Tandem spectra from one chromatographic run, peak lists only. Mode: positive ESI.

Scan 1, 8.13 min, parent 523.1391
m/z	I(rel)
361.0905	999
362.0978	212
523.1441	104
363.0936	31
293.1402	14
309.2649	14
177.0536	13
71.0667	13
121.0987	13
225.0495	13
323.2640	13
362.2351	13
221.2311	12
445.1376	12
383.2131	11
360.9695	10

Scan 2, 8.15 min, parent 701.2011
m/z	I(rel)
163.0383	999
325.0888	192
179.0671	167
181.0513	112
164.0432	100
326.0945	56
197.0750	50
307.0765	39
343.1301	39
198.0932	32
333.1478	31
256.1845	30

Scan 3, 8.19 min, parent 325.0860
m/z	I(rel)
163.0388	999
177.0553	304
145.0305	159
178.0524	100
119.0846	99
215.1412	87
163.1124	83
81.0767	74
273.2262	67
80.0616	65
164.0313	56
97.0365	55
135.0387	55
178.0878	53

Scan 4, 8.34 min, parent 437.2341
m/z	I(rel)
97.1007	999
105.0172	492
85.0282	477
127.0384	447
171.1714	436
83.0861	362
111.1173	350
145.0478	271
99.0433	196
153.1651	182
97.0251	161
69.0705	147
109.0271	138
98.1017	134
231.0478	116
81.0300	72
159.0293	68
172.1788	63

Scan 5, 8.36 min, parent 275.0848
m/z	I(rel)
147.0437	999
119.0499	246
91.0546	135
148.0525	121
181.0813	47

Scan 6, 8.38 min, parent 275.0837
m/z	I(rel)
147.0437	999
119.0482	236
148.0461	233
91.0557	67
119.0900	57
95.0861	39
172.0973	39

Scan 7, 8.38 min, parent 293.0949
m/z	I(rel)
147.0436	999
119.0484	110
148.0469	102
91.0545	31
120.0535	20
83.0481	16
107.0474	13

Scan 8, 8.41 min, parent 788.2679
m/z	I(rel)
293.1039	999
275.0919	476
294.1039	225
276.0950	127
147.0443	99
231.0512	33
277.0755	27
309.0936	27
163.0400	23
295.1278	22
157.0877	21
443.1028	20

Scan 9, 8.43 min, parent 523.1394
m/z	I(rel)
361.0915	999
523.1437	707
177.0543	306
362.0955	88
362.1422	67
363.0910	61
173.2197	50
85.0301	49
95.0853	43
121.1009	42
245.1712	40
217.1917	38
163.0397	37
123.1156	35

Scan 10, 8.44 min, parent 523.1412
m/z	I(rel)
361.0896	999
523.1401	882
177.0547	325
362.0992	143
185.1375	40
507.8983	39
409.3090	38
215.1738	36
139.1408	32

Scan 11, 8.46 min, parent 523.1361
m/z	I(rel)
361.0897	999
523.1415	657
362.0968	305
177.0529	267
81.0708	62
125.1297	45
322.1158	42
291.2799	40
508.3180	40
149.1291	39
289.2476	38
222.2100	36
178.0722	35

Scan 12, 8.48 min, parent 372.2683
m/z	I(rel)
319.2255	999
301.2133	450
320.2308	226
255.2021	112
303.2303	102
302.2285	101
121.0960	99
337.2435	99
95.0850	97
105.0696	76
135.1158	75
133.1072	71
173.1329	70
123.1182	66
163.1091	66
135.0845	65
149.1331	62
273.2254	62

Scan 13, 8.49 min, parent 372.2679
m/z	I(rel)
319.2269	999
301.2198	290
320.2310	176
283.1994	134
302.2153	96
133.0994	74
303.2224	72
255.2082	69
337.2257	61
175.1463	60
95.0838	51
135.1146	49
107.0844	47
111.0803	46
317.2155	46
291.2291	44
321.2329	40
139.1077	37

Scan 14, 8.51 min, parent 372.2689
m/z	I(rel)
319.2242	999
320.2266	274
301.2122	260
81.0694	105
337.2415	97
302.2207	92
93.0673	80
151.1128	67
283.2061	64
175.1464	61
273.2237	58
199.1474	57
147.1149	50
149.1317	49
161.0925	49
193.1551	49
284.2219	47
255.2125	45

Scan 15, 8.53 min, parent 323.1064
m/z	I(rel)
177.0546	999
145.0285	274
178.0561	151
163.0350	41
177.1270	41
161.1338	34
107.0820	33
117.0313	32
81.0749	29
149.0594	28
95.0859	26
111.0534	26
146.0364	25
109.0661	23
147.1203	23
247.0600	23
137.0584	22
133.0978	21

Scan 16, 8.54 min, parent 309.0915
m/z	I(rel)
163.0393	999
164.0438	136
145.0284	111
135.0417	87
89.0372	39
129.0610	37
117.0284	31
83.0494	30
121.0967	25
136.0600	19
81.0718	19
145.0863	19
123.0619	18
147.0371	17
117.0584	16

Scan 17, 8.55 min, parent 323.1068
m/z	I(rel)
177.0542	999
145.0269	282
178.0562	103
146.0322	44
111.0452	35
163.0414	30
149.0625	30
117.0331	30
231.0646	21
123.1178	16
89.0373	14
135.1214	13
147.0347	12
91.0547	11
135.0444	11
179.0612	10
165.0848	10

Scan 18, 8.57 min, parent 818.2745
m/z	I(rel)
323.1122	999
305.1040	284
324.1156	191
177.0558	79
306.1050	52
137.0615	46
287.0889	42
309.1162	40
326.1102	36
325.1010	35
755.6446	33
163.0491	32
326.0570	31

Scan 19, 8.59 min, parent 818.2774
m/z	I(rel)
323.1113	999
324.1104	326
305.1028	317
177.0480	73
287.0779	39
702.7050	32

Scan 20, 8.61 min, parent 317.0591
m/z	I(rel)
302.0408	999
303.0441	123
301.0336	43
274.0432	42
304.0491	39
119.0847	29
137.0201	19
107.0828	18
131.0860	18
229.0520	18
153.0153	17
161.1386	13
169.0773	13
171.1094	13
95.0867	12
257.2050	12
135.1134	12
133.0991	10

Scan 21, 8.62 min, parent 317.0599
m/z	I(rel)
302.0410	999
317.0643	445
303.0462	139
301.0345	43
274.0428	27
304.0418	24
137.0228	13

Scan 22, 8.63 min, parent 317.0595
m/z	I(rel)
302.0415	999
303.0429	152
301.0327	45
274.0445	35
304.0446	33
137.0240	23
228.0353	12

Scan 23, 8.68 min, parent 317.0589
m/z	I(rel)
302.0398	999
303.0445	164
301.0346	54
274.0456	27
304.0483	19
107.0868	12
147.1245	11
228.0394	11

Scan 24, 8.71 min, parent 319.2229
m/z	I(rel)
303.0439	999
302.0387	682
317.0632	319
95.0904	163
119.0883	106
69.0701	86
187.1214	81
301.2179	80
93.0720	78
185.1350	78
304.0396	77
135.1151	67
79.0477	62
229.1941	61
275.0605	60
107.0818	57
121.1039	57
97.0606	56

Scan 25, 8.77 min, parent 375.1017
m/z	I(rel)
375.1068	999
345.0655	201
342.0702	181
341.0691	159
359.0798	145
359.1255	134
360.0928	101
314.0714	92
320.2238	81
343.0840	77
361.0955	69
221.1640	68
346.0649	63
281.2509	62
300.0575	54
93.0739	48
243.1334	48
258.2344	47

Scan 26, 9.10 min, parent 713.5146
m/z	I(rel)
303.2292	999
321.2409	679
322.2396	224
304.2307	215
339.2630	107
163.0369	85
285.2266	78
286.2185	64
257.2234	62
227.2233	54
286.2647	51
340.3310	40
447.2604	40
322.3564	38
163.1131	37
321.3883	37
323.2421	37

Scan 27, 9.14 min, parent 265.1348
m/z	I(rel)
83.0484	999
111.0460	175
107.0935	170
143.0859	122
105.0714	118
117.0728	112
145.0636	96
173.0636	96
229.1413	94
81.0670	86
93.0711	81
173.1338	78
163.1145	77
84.0529	75
159.0859	75
119.0864	74
67.0515	70
135.0887	67

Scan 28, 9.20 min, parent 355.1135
m/z	I(rel)
165.0536	999
319.0942	165
137.0599	155
166.0566	123
163.0371	121
135.0444	98
147.1124	86
309.1071	65
97.0039	54
201.1083	54
121.0663	51
123.1167	51
337.1135	51
282.1847	47
121.1004	43
279.1013	43
277.1042	43
310.1078	39

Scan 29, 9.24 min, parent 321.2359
m/z	I(rel)
95.0853	999
109.1005	729
107.0839	691
121.1014	546
161.1335	535
147.1162	460
81.0697	448
303.2336	414
133.1021	402
93.0706	371
135.1155	371
149.1336	357
119.0826	330
123.1150	293
179.1072	280
137.0963	269
159.1161	263
267.2098	250

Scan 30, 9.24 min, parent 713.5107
m/z	I(rel)
303.2311	999
321.2401	654
304.2342	198
322.2433	144
339.2509	131
285.2226	124
340.2489	43
275.2374	35
293.2485	28
319.2260	27
303.3412	26
267.2165	24
135.1144	22
163.1445	20
216.1557	20
257.2192	19
123.1139	18
286.2187	18

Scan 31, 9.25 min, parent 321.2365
m/z	I(rel)
107.0847	999
121.1019	959
95.0856	834
109.1003	755
161.1317	740
147.1159	644
133.0995	606
151.1103	564
93.0700	532
123.1155	529
135.1163	524
137.0984	519
149.1303	488
81.0679	476
119.0841	448
149.0971	446
303.2298	444
201.1620	378

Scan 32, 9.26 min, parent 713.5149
m/z	I(rel)
303.2309	999
321.2412	873
304.2332	279
322.2445	224
339.2525	135
285.2216	87
340.2533	49
257.2296	45
267.2108	26
275.2371	26
123.1204	25
286.2290	25
305.2345	24
207.1348	23
247.1680	22
258.2239	21
323.2413	21
319.2235	20

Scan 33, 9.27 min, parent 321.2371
m/z	I(rel)
95.0858	999
121.0995	809
107.0856	681
135.1154	657
137.0957	615
109.1027	582
303.2290	566
161.1320	524
81.0691	508
147.1165	467
149.0928	464
93.0704	411
123.1174	357
149.1317	348
119.0861	343
105.0686	328
133.1009	321
173.1283	317

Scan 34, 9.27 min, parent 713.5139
m/z	I(rel)
303.2318	999
321.2423	891
304.2319	219
322.2440	196
339.2511	164
285.2155	69
275.2407	38
257.2319	34
340.2558	32
267.2059	27
286.2236	27
323.2405	26
179.1097	26
305.2306	24
233.1428	22
193.1202	20
247.1687	20
207.1331	18

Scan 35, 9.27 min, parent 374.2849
m/z	I(rel)
303.2306	999
285.2173	336
304.2314	282
81.0694	213
107.0877	187
257.2284	187
95.0856	186
121.0996	185
109.1000	172
135.1145	172
179.1047	170
147.1145	167
149.1309	167
207.1327	167
268.2141	149
267.2109	140
286.2262	138
175.1589	129

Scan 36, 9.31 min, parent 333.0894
m/z	I(rel)
197.0435	999
163.0353	197
182.0227	124
69.0439	91
161.0931	91
165.0958	85
95.0859	71
123.1223	55
173.1282	55
185.1004	55
198.0559	55
159.1347	54
220.8750	53
199.1446	48
183.0290	47

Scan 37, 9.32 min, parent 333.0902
m/z	I(rel)
197.0450	999
163.0373	242
333.0911	143
182.0222	96
198.0466	71
164.0338	69
107.0819	62
71.0802	48
199.1444	44
163.0697	44
167.0701	39
145.0326	38
185.1332	38
253.1912	36
147.1124	33
161.0214	33
183.1076	33
123.1185	31

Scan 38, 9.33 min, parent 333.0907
m/z	I(rel)
197.0445	999
163.0406	223
182.0184	167
198.0474	147
333.0912	78
133.0979	62
183.0280	60
136.0152	56
171.1237	46
69.0430	44
175.1035	42
119.0852	40
173.1333	40
123.0858	39
240.1397	37
149.0894	36
105.1081	35
121.1017	35

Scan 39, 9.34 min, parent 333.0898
m/z	I(rel)
197.0439	999
163.0390	165
182.0210	160
198.0534	63
135.1227	50
183.0257	48
199.0537	43
107.0826	41
211.1363	40
77.0741	35
201.0632	35
203.1537	32
111.0717	31
136.0190	31
141.0847	31
168.0043	31
189.1323	31
95.0444	27

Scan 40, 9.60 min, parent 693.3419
m/z	I(rel)
301.2128	999
283.2047	500
319.2246	321
481.2747	298
463.2559	214
302.2164	193
255.2150	182
149.1349	133
265.1907	118
337.2334	108
123.1134	99
159.1171	97
445.3242	97
199.1516	95
257.1849	91
284.2125	88
145.1040	85
195.0806	82

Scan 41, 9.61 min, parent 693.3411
m/z	I(rel)
301.2148	999
283.2083	398
302.2179	285
255.2087	265
481.2831	258
319.2266	220
337.2349	175
463.2681	144
445.2589	135
284.2089	121
199.1465	110
135.0825	103
265.1976	85
177.1255	82
133.1017	81
482.2802	80
107.0868	71
173.1352	66

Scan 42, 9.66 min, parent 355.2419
m/z	I(rel)
137.0958	999
165.0895	600
107.0858	560
121.1004	471
119.0837	422
109.1013	413
95.0861	348
147.1166	332
149.1336	308
163.1124	281
135.1194	280
159.1184	275
81.0683	271
93.0704	265
303.2248	233
301.2150	231
123.1151	230
133.1022	224

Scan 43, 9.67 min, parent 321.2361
m/z	I(rel)
303.2292	999
95.0866	885
135.1156	694
147.1142	597
109.1016	544
93.0703	534
121.1012	534
107.0868	523
133.1008	515
161.1356	511
145.1013	432
285.2196	430
81.0713	418
137.0957	404
123.1153	384
159.1207	380
187.1448	355
173.1301	344

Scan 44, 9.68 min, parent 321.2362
m/z	I(rel)
161.1315	999
95.0858	969
109.1000	953
303.2306	759
107.0849	746
121.0999	726
93.0702	717
81.0696	706
133.1001	666
135.1159	569
123.1156	490
147.1165	490
179.1443	418
159.1166	378
151.1103	376
285.2263	375
119.0848	366
149.1323	362

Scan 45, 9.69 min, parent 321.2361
m/z	I(rel)
95.0863	999
303.2295	928
121.1010	890
81.0695	831
107.0854	819
161.1330	783
109.1014	761
135.1170	745
147.1170	650
137.0969	588
133.1005	585
123.1152	574
119.0852	530
159.1165	490
145.1014	466
105.0688	401
285.2214	401
93.0688	385

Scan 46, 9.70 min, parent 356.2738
m/z	I(rel)
303.2316	999
95.0860	478
109.1009	420
107.0843	416
135.1169	406
121.1003	390
137.0961	390
285.2218	382
161.1314	338
149.1340	269
119.0863	251
147.1151	251
304.2394	243
267.2136	231
321.2435	212
123.1165	199
93.0694	196
179.1097	171

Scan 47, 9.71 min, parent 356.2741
m/z	I(rel)
303.2325	999
95.0846	431
285.2180	366
107.0840	323
161.1327	292
321.2475	282
119.0838	273
109.1009	264
149.1318	260
173.1335	246
159.1158	244
304.2329	224
135.1164	219
257.2224	216
207.1360	204
137.0970	198
177.1646	196
121.1021	194

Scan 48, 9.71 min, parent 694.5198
m/z	I(rel)
321.2422	999
322.2446	218
339.2537	125
356.2756	114
303.2312	83
323.2459	42
357.2836	39
319.2294	35
301.2186	34
340.2597	30
283.2047	25
304.2333	24
339.3264	18
320.2318	16
341.2574	15
285.2206	14
302.2198	12
109.0955	10

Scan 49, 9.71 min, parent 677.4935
m/z	I(rel)
321.2399	999
303.2312	231
322.2423	175
304.2332	43
285.2237	37
161.1326	32
301.2011	29
322.3172	23
323.2576	21
302.2211	21
257.2739	19
95.0850	18
268.2000	17
325.0888	15
177.1615	14
257.2320	12
337.2341	12
207.1516	12

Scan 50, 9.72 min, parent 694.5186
m/z	I(rel)
321.2426	999
322.2423	183
339.2549	112
356.2776	106
303.2267	83
340.2573	35
319.2254	33
301.2150	32
357.2840	29
323.2495	28
320.2224	15
301.2555	14
337.2470	12
283.2043	11
337.3103	10
341.2588	10

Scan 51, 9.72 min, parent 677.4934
m/z	I(rel)
321.2415	999
303.2325	274
322.2448	147
285.2225	54
304.2333	53
323.2408	41
257.2228	32
149.1379	29
301.2273	28
95.0891	24
111.1446	22
323.1756	22
178.1694	20
286.2199	20
323.2942	20
400.8519	20
207.1386	17
247.1709	17

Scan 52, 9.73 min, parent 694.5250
m/z	I(rel)
321.2405	999
322.2450	244
339.2517	135
356.2792	109
303.2270	78
319.2306	40
357.2779	27
323.2625	27
303.3214	24
340.2832	22
337.2376	21
139.1062	19
340.2503	19
320.2348	17
375.1529	16
181.0884	16
285.2143	15
163.1497	15

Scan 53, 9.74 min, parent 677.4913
m/z	I(rel)
321.2442	999
303.2331	270
322.2422	221
304.2231	52
181.1484	47
301.2139	47
207.2436	39
187.1355	38
215.1763	29
257.2151	29
339.2453	29
267.1961	28
305.2152	27
323.2255	27

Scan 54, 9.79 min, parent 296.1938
m/z	I(rel)
212.1089	999
227.1287	896
213.1150	233
226.1225	194
228.1333	193
199.0979	68
214.1146	56
225.0854	47
259.1047	46
198.1119	45
121.1007	44

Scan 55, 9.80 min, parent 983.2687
m/z	I(rel)
837.2245	999
361.0880	902
838.2145	385
362.0997	175
983.2641	150
513.1399	106
839.2511	86
513.1953	80
163.0359	75
835.2217	65
496.4068	63
839.3777	58
840.2478	48
325.0820	46
462.0919	40

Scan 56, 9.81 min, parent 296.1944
m/z	I(rel)
212.1057	999
227.1296	647
213.1106	217
228.1361	127
226.1220	97
199.0991	59
200.0980	49
198.0919	38
197.0869	31
281.1848	31
213.2195	23
214.1097	20
281.2674	19
183.1690	19
240.1399	17
211.0839	17

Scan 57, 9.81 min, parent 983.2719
m/z	I(rel)
837.2228	999
361.0908	951
838.2232	431
837.4128	225
839.2247	210
362.0953	200
513.1444	194
325.0926	93
610.0509	81
363.1295	78
577.1685	74
675.2104	69
983.2711	62
211.0616	61
646.6900	55
835.1558	51

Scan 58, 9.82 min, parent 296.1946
m/z	I(rel)
212.1070	999
227.1300	602
228.1352	141
213.1105	129
226.1206	110
198.0900	68
199.0984	60
197.0855	26
211.0976	24
214.1135	19

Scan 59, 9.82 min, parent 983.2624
m/z	I(rel)
361.0876	999
837.2178	846
838.2151	370
513.1433	186
362.1015	168
839.2106	129
514.1533	59
163.0627	51
702.9517	49

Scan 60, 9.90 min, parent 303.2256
m/z	I(rel)
286.0459	999
287.0497	852
301.0688	435
95.0861	309
105.0690	309
107.0835	297
93.0690	283
81.0706	270
121.1011	244
161.1337	243
288.0500	241
147.1155	230
133.0985	163
119.0872	150
173.1357	146
131.0829	145
135.1172	143
109.1015	133

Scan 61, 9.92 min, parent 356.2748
m/z	I(rel)
303.2324	999
267.2123	340
285.2238	290
161.1328	275
95.0859	255
329.0626	225
107.0859	195
149.1313	164
304.2333	158
109.0998	148
133.0996	136
321.2356	129
135.1181	122
247.1687	120
123.1179	118
187.1446	115
257.2256	115
121.0999	113

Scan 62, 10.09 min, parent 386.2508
m/z	I(rel)
123.1169	999
169.1221	582
107.0856	435
151.1119	215
287.2010	115
109.0994	105
275.1626	105
165.0868	83
249.2179	72
103.9511	65
230.1789	62
297.1881	62
333.1460	61
232.1540	60
152.1263	58
234.1537	57
187.1095	54
93.0672	53

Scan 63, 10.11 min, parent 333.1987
m/z	I(rel)
316.0569	999
317.0591	995
331.0797	652
318.0595	193
301.0312	109
315.0474	88
302.0359	64
153.0168	45
93.0704	40
289.0545	35
273.0384	34
287.0466	31
319.0631	28
303.0431	27
316.1932	25
317.1721	24
185.1291	24
299.0497	24

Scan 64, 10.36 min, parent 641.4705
m/z	I(rel)
303.2300	999
304.2353	229
285.2227	110
257.2220	86
149.1311	57
247.1676	42
305.2408	35
163.1482	34
173.1309	31
135.1160	29
177.1631	26
286.2209	25
109.1024	24
107.0870	23
167.1051	22
243.1772	22
201.1711	21
161.1295	20

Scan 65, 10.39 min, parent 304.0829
m/z	I(rel)
167.0335	999
163.0388	977
107.0854	687
93.0696	684
81.0696	504
121.1008	490
95.0849	416
119.0845	356
147.1164	342
105.0699	341
161.1310	329
109.1010	320
159.1145	292
133.1015	269
79.0546	221
69.0687	210
135.1169	195
91.0555	192

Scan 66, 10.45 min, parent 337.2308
m/z	I(rel)
95.0854	999
107.0846	877
81.0694	797
135.1181	723
161.1321	613
121.1010	611
303.2299	573
109.1002	548
93.0707	546
147.1182	506
159.1169	458
163.1486	430
133.1020	418
145.1032	417
149.1283	404
119.0836	396
175.1476	381
123.1182	377

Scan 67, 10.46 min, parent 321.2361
m/z	I(rel)
95.0852	999
107.0852	731
109.1005	704
161.1337	659
93.0685	627
81.0700	581
121.1027	574
145.0999	511
149.0957	437
119.0860	430
147.1149	420
135.1164	395
303.2307	382
105.0711	369
159.1158	364
123.1176	359
69.0687	315
149.1315	314

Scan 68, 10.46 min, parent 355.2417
m/z	I(rel)
107.0854	999
95.0860	924
175.1466	907
135.1159	869
109.1009	819
147.1165	712
301.2162	708
81.0694	698
121.1002	634
133.1010	614
119.0858	558
93.0696	534
123.1178	527
161.1312	527
255.2121	522
149.1318	499
199.1452	431
159.1149	395

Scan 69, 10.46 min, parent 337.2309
m/z	I(rel)
107.0853	999
95.0850	959
135.1159	770
109.0993	732
147.1160	686
81.0692	638
161.1302	592
121.1004	558
133.1017	545
93.0703	516
149.1313	477
123.1164	445
149.0955	443
119.0855	414
175.1484	397
303.2319	397
111.0789	370
301.2129	362

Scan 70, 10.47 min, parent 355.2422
m/z	I(rel)
107.0852	999
95.0859	803
109.1002	793
175.1475	770
81.0693	744
121.1006	705
147.1160	702
135.1163	648
301.2164	645
93.0696	640
255.2090	636
161.1307	631
119.0848	564
149.1321	560
123.1170	482
133.1017	427
159.1157	369
145.0990	361

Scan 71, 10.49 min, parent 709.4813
m/z	I(rel)
319.2260	999
337.2359	476
355.2477	290
301.2157	285
320.2289	188
338.2397	117
356.2519	67
302.2181	66
273.2195	66
255.2081	36
283.2029	28
321.2295	19
275.2358	18
161.1318	15
123.1170	14
257.2268	12

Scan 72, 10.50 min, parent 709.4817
m/z	I(rel)
319.2267	999
337.2363	523
355.2481	305
301.2151	254
320.2304	196
338.2402	113
356.2529	74
302.2218	62
273.2200	57
255.2096	32
321.2350	28
283.2050	21
109.0988	16
275.2311	13
179.1060	13
259.1642	12

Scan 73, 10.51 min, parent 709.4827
m/z	I(rel)
319.2260	999
337.2369	533
355.2477	325
301.2156	273
320.2297	216
338.2403	102
356.2531	75
302.2206	64
273.2213	50
255.2089	35
283.2038	18
321.2377	17
274.2268	15
339.2440	15
275.2306	13
319.3523	12
161.1291	11
357.2548	11

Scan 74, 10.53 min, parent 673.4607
m/z	I(rel)
319.2259	999
301.2150	414
337.2358	265
320.2282	206
355.2451	160
302.2155	105
338.2376	86
273.2203	79
283.2046	61
255.2081	50
321.2337	24
303.2422	22
356.2493	22
95.0848	22
193.1218	20
149.1296	19
107.0863	19
93.0696	17

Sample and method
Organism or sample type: Eremophila fraseri
Instrument: micrOTOF-Q II
Preparation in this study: Leaf material extracted (weight normalised), 50% acetonitrile extract, LC-MS/MS on micrOTOF-Q II, used for feature-based molecular networking.
Material: leaf extract
Phylogenetic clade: h11
Setting: eremean
Dataset: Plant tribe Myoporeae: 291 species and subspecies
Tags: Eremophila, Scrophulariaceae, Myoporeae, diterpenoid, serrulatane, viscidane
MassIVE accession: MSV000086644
